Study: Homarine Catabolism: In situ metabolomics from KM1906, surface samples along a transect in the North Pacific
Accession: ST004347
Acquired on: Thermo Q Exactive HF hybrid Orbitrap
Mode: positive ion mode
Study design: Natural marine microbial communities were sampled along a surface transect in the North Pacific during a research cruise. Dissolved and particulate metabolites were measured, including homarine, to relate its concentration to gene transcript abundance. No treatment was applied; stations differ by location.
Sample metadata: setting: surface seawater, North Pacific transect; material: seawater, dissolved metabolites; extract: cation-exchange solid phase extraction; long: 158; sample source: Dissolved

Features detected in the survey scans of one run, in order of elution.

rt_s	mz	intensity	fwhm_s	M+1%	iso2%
789	202.933	2.0e4	66	-	-
789	212.033	1.8e4	47	-	-
789	380.858	1.7e4	24	-	-
790	85.051	5.3e4	10	-	-
790	120.056	4.4e4	13	-	-
790	69.045	4.4e4	12	-	-
790	340.268	2.3e4	80	-	-
790	120.081	2.1e4	7	-	-
790	129.957	1.9e4	68	-	-
790	378.905	1.7e4	43	-	-
790	183.161	1.7e4	98	-	-
790	99.075	1.6e4	9	-	-
790	178.993	1.6e4	12	-	-
790	175.054	1.6e4	35	-	-
791	96.056	5.5e4	13	-	-
791	137.057	3.9e4	5	-	-
791	123.055	2.8e4	17	-	-
791	97.051	2.5e4	13	-	-
791	107.061	2.5e4	17	-	-
791	482.837	2.0e4	65	-	-
791	480.861	2.0e4	42	-	-
791	73.040	1.6e4	28	-	-
791	135.067	1.5e4	31	-	-
791	98.060	1.5e4	38	-	-
792	478.865	5.3e4	69	-	-
792	290.991	2.3e4	20	-	-
792	144.081	1.8e4	22	-	-
792	213.077	1.7e4	9	-	-
792	227.258	1.6e4	8	-	-
792	172.097	1.6e4	34	-	-
792	153.077	1.6e4	61	-	-
792	304.248	1.6e4	41	-	-
792	99.067	1.5e4	31	-	-
792	108.045	1.4e4	18	-	-
793	70.041	2.3e4	19	-	-
793	230.175	1.5e4	78	-	-
793	252.144	1.5e4	14	-	-
794	274.894	2.8e4	69	-	-
794	86.097	2.3e4	17	-	-
794	334.090	2.0e4	34	-	-
794	382.130	1.8e4	42	-	-
795	125.082	2.1e4	44	-	-
795	582.839	1.7e4	8	-	-
795	476.891	1.7e4	33	-	-
795	110.060	1.6e4	37	-	-
795	214.906	1.5e4	53	-	-
795	171.959	1.5e4	18	-	-
796	78.956	3.6e4	79	-	-
796	170.154	1.6e4	82	-	-
796	340.348	1.5e4	60	-	-
796	76.076	1.4e4	32	-	-
797	375.116	1.6e4	15	-	-
797	216.159	1.5e4	7	-	-
798	227.256	1.7e4	14	-	-
798	212.165	1.4e4	42	-	-
799	397.916	3.7e4	68	-	-
799	274.910	3.5e4	10	-	-
799	280.900	2.8e4	48	-	-
799	333.056	1.9e4	43	-	-
799	113.060	1.6e4	9	-	-
800	186.944	3.9e4	70	-	-
800	479.864	2.5e4	64	-	-
800	124.042	2.2e4	14	-	-
800	115.050	1.7e4	91	-	-
800	164.921	1.6e4	32	-	-
800	84.081	1.6e4	13	-	-
800	354.994	1.5e4	39	-	-
801	128.107	2.2e4	78	-	-
801	296.918	2.1e4	8	-	-
802	60.058	4.2e4	92	-	-
802	212.212	2.3e4	80	-	-
802	128.082	1.6e4	39	-	-
802	314.886	1.5e4	27	-	-
804	477.869	1.4e4	24	-	-
804	506.852	1.6e4	54	-	-
804	193.095	1.6e4	42	-	-
804	375.938	1.5e4	45	-	-
805	268.893	4.0e4	69	-	-
805	260.981	4.0e4	16	-	-
805	218.009	2.3e4	21	-	-
805	213.077	1.6e4	7	-	-
806	318.897	1.6e4	23	-	-
807	129.077	3.8e4	28	-	-
807	179.010	1.5e4	8	-	-
808	322.910	6.7e4	68	-	-
808	200.982	6.1e4	20	-	-
808	399.891	5.7e4	63	-	-
808	287.991	3.1e4	14	-	-
808	230.248	1.7e4	88	-	-
808	68.050	1.5e4	30	-	-
808	360.180	1.4e4	25	-	-
809	222.964	3.7e4	22	-	-
809	452.881	2.7e4	68	-	-
809	124.041	2.6e4	15	-	-
809	227.259	1.6e4	13	-	-
810	401.887	5.4e4	67	-	-
810	244.947	2.2e4	24	-	-
811	256.165	1.7e4	26	-	-
811	109.076	1.5e4	18	-	-
811	71.050	1.5e4	57	-	-
812	198.149	1.6e4	52	-	-
813	136.950	3.9e4	73	-	-
813	416.373	1.5e4	26	-	-
815	323.910	1.6e4	59	-	-
815	380.858	1.5e4	7	-	-
815	228.105	1.5e4	57	-	-
816	395.920	3.2e4	82	-	-
816	111.039	1.9e4	8	-	-
818	422.869	4.1e4	66	25	-
818	393.958	1.5e4	11	-	-
819	220.925	3.0e4	39	-	-
819	392.960	2.2e4	52	-	-
819	420.332	1.9e4	88	-	-
819	354.051	1.8e4	30	-	-
819	101.079	1.7e4	9	-	-
819	117.139	1.5e4	24	-	-
819	375.116	1.5e4	13	-	-
819	96.958	6.6e4	79	-	-
819	390.964	2.2e4	60	-	-
819	344.892	1.9e4	51	-	-
819	288.290	1.6e4	32	-	-
819	241.059	1.6e4	64	-	-
819	227.255	1.5e4	14	-	-
820	244.933	2.6e4	18	-	-
820	164.930	2.6e4	25	-	-
820	321.914	2.4e4	40	-	-
820	582.839	1.9e4	12	-	-
820	316.954	1.6e4	22	-	-
820	476.891	1.5e4	19	-	-
821	474.894	7.3e4	80	-	-
821	457.880	2.5e4	38	-	-
821	435.950	1.6e4	18	-	-
822	469.938	4.4e4	75	-	-
822	304.900	3.3e4	62	-	-
822	157.029	3.2e4	108	-	-
822	362.929	1.9e4	56	-	-
823	502.881	1.6e4	23	-	-
824	142.948	3.3e4	23	-	-
824	475.894	2.4e4	73	-	-
824	304.937	1.6e4	66	-	-
824	440.906	1.5e4	72	-	-
824	72.045	1.5e4	55	-	-
826	188.128	1.7e4	11	-	-
826	109.076	1.5e4	13	-	-
827	224.022	3.6e4	18	-	-
828	100.040	1.8e4	55	-	-
828	358.201	1.6e4	23	-	-
828	500.891	1.6e4	19	-	-
828	143.011	1.6e4	57	-	-
830	660.885	1.5e4	7	-	-
832	309.973	6.1e4	21	-	-
832	246.004	5.2e4	15	-	-
832	288.995	4.8e4	16	-	-
832	313.984	3.1e4	25	-	-
832	305.989	2.4e4	23	-	-
832	414.929	2.0e4	22	-	-
832	124.041	2.0e4	12	-	-
832	352.929	1.7e4	11	-	-
833	308.939	6.0e4	23	-	-
833	456.883	2.7e4	37	-	-
833	492.922	2.4e4	13	-	-
833	442.912	1.9e4	22	-	-
834	494.016	4.4e4	14	-	-
834	602.882	3.9e4	21	44	-
834	267.986	3.5e4	19	-	-
834	364.935	3.2e4	22	-	-
834	362.993	3.2e4	19	-	-
834	329.018	2.6e4	18	-	-
834	546.977	2.3e4	13	-	-
834	289.987	2.2e4	20	-	-
834	420.930	2.0e4	22	-	-
834	319.107	1.6e4	14	-	-
834	371.961	1.5e4	11	-	-
834	321.967	6.1e4	20	-	-
834	387.938	4.7e4	19	-	-
834	348.050	3.2e4	18	-	-
834	300.928	3.0e4	28	-	-
834	694.916	2.5e4	11	-	-
834	330.947	2.2e4	20	-	-
834	642.874	2.1e4	23	-	-
834	284.921	2.0e4	21	-	-
834	241.049	1.8e4	12	-	-
835	461.030	4.7e4	15	-	-
835	456.074	2.6e4	13	-	-
835	680.859	1.5e4	17	-	-
836	323.001	2.4e4	20	-	-
836	541.919	1.5e4	17	-	-
836	505.950	1.5e4	10	-	-
837	248.961	2.7e4	22	-	-
837	237.054	1.5e4	11	-	-
837	92.071	1.5e4	26	-	-
838	444.003	5.5e4	14	-	-
838	439.048	2.1e4	12	-	-
839	318.939	4.9e4	24	-	-
839	471.944	4.2e4	14	-	-
839	486.915	2.5e4	16	-	-
839	472.936	2.4e4	18	-	-
839	293.116	1.4e4	12	-	-
841	286.957	6.4e4	22	-	-
841	524.904	5.2e4	19	-	-
